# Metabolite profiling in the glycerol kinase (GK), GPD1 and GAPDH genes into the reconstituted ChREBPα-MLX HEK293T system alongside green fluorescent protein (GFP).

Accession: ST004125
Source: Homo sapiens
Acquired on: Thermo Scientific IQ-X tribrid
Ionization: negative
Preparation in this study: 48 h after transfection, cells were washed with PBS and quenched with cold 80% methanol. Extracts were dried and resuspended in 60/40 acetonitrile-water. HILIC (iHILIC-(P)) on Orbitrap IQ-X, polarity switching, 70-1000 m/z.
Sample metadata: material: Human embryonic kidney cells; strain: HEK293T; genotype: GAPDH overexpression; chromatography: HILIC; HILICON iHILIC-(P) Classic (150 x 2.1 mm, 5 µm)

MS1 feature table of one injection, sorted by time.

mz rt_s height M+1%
83.014 386 4.3e4 -
229.072 386 4.2e4 -
123.056 386 4.2e4 -
87.045 386 4.1e4 -
209.066 386 4.0e4 -
171.066 386 3.9e4 -
191.056 386 3.9e4 -
145.025 386 3.8e4 -
213.088 386 3.8e4 -
696.294 386 3.8e4 -
200.057 386 3.6e4 -
138.019 386 3.5e4 -
170.833 386 3.3e4 -
302.136 386 3.2e4 -
359.157 386 3.0e4 -
135.895 386 3.0e4 -
113.036 386 2.9e4 -
259.082 386 2.9e4 -
99.045 386 2.8e4 -
137.024 386 2.8e4 -
327.181 386 2.7e4 -
154.975 386 2.7e4 -
122.025 386 2.7e4 -
261.098 386 2.7e4 -
103.023 386 2.6e4 -
268.105 386 2.5e4 -
187.072 386 2.5e4 -
155.071 386 2.5e4 -
160.008 386 2.4e4 -
139.051 386 2.3e4 -
119.054 386 2.0e4 -
100.004 386 2.0e4 -
123.020 386 2.0e4 -
126.020 386 2.0e4 -
373.172 386 1.8e4 -
174.947 386 1.7e4 -
199.055 386 1.6e4 -
293.175 386 1.6e4 -
230.104 386 1.6e4 -
188.056 386 1.6e4 -
143.046 386 1.6e4 -
151.050 386 1.6e4 -
163.040 387 9.5e4 -
141.980 387 4.2e4 -
273.120 387 3.7e4 -
148.044 387 2.6e4 -
238.025 387 2.3e4 -
219.087 387 2.2e4 -
116.899 387 2.1e4 -
187.109 389 1.0e5 -
191.067 389 6.1e4 -
218.022 389 4.6e4 -
383.122 389 2.7e4 -
96.977 389 1.4e4 -
196.074 390 1.2e5 -
341.171 390 6.8e4 -
369.121 390 5.5e4 -
180.070 390 5.3e4 -
211.083 390 4.9e4 -
325.094 390 4.5e4 -
198.071 390 4.1e4 10
259.104 390 2.3e4 -
362.145 390 2.3e4 -
299.025 390 1.4e4 -
146.082 392 2.0e5 6
131.046 392 1.2e5 -
229.065 392 5.5e4 -
228.051 392 2.8e4 -
399.095 393 2.0e5 15
177.040 393 1.6e5 -
222.098 393 8.1e4 10
166.975 393 6.0e4 -
73.029 393 5.2e4 -
398.098 393 5.2e4 -
160.098 393 3.4e4 -
203.103 393 2.7e4 -
250.129 393 1.7e4 -
199.001 395 6.2e4 -
164.038 395 4.2e4 -
250.093 396 1.7e5 11
211.001 396 1.6e5 -
159.066 396 8.8e4 -
261.055 396 8.1e4 -
271.103 396 5.3e4 -
206.103 396 2.0e4 -
369.084 396 1.3e4 -
132.066 396 1.3e4 -
354.109 398 1.6e5 -
191.020 398 1.5e5 8
89.027 398 1.4e5 -
617.204 398 1.3e5 -
498.163 398 1.1e5 23
126.905 398 1.0e5 -
89.022 398 1.0e5 -
164.071 398 9.5e4 9
114.902 398 8.4e4 -
470.168 398 7.5e4 -
119.035 398 7.4e4 -
170.046 398 7.3e4 -
219.027 398 7.2e4 -
